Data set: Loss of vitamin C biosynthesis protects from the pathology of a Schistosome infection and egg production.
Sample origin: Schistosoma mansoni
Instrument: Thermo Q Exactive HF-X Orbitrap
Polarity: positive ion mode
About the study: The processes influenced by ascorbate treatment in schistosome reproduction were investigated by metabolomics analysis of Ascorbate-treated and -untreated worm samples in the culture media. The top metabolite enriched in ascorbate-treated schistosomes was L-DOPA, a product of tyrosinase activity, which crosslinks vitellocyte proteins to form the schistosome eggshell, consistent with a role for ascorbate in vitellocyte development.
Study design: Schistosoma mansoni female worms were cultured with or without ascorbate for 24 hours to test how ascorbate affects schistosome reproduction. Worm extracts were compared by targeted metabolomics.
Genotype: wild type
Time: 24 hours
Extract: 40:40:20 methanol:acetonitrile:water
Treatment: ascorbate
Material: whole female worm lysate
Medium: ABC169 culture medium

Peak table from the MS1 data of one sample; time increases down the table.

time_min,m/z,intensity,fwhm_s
12.63,130.097,1.2e6,18
12.63,176.116,6.8e5,21
12.63,162.034,2.0e5,26
12.63,145.133,8.7e4,8
12.63,89.079,8.0e4,24
12.63,94.045,7.9e4,35
12.63,365.206,5.9e4,29
12.63,77.874,4.1e4,9
12.65,175.114,9.7e5,13
12.65,268.103,8.9e5,143
12.65,355.085,1.5e5,16
12.65,159.112,1.4e5,29
12.65,138.055,1.4e5,12
12.65,113.107,1.3e5,43
12.65,100.112,1.1e5,37
12.65,143.081,9.9e4,39
12.65,212.089,9.8e4,14
12.65,139.050,9.2e4,18
12.65,253.096,8.7e4,15
12.65,118.083,8.5e4,16
12.65,70.066,8.5e4,28
12.65,206.077,8.5e4,38
12.65,314.146,7.3e4,12
12.65,168.068,5.7e4,7
12.65,100.039,5.5e4,10
12.65,156.065,4.5e4,13
12.67,70.065,4.4e5,25
12.67,175.106,3.3e5,6
12.67,508.002,6.4e4,14
12.69,464.142,2.7e5,59
12.69,295.102,1.7e5,43
12.69,391.283,6.3e4,28
12.71,175.124,6.3e5,22
12.71,175.127,2.1e5,23
12.71,175.102,1.4e5,32
12.73,144.927,2.6e5,125
12.73,177.102,1.9e5,8
12.73,175.134,1.3e5,17
12.73,279.092,6.9e4,40
12.73,299.061,6.0e4,29
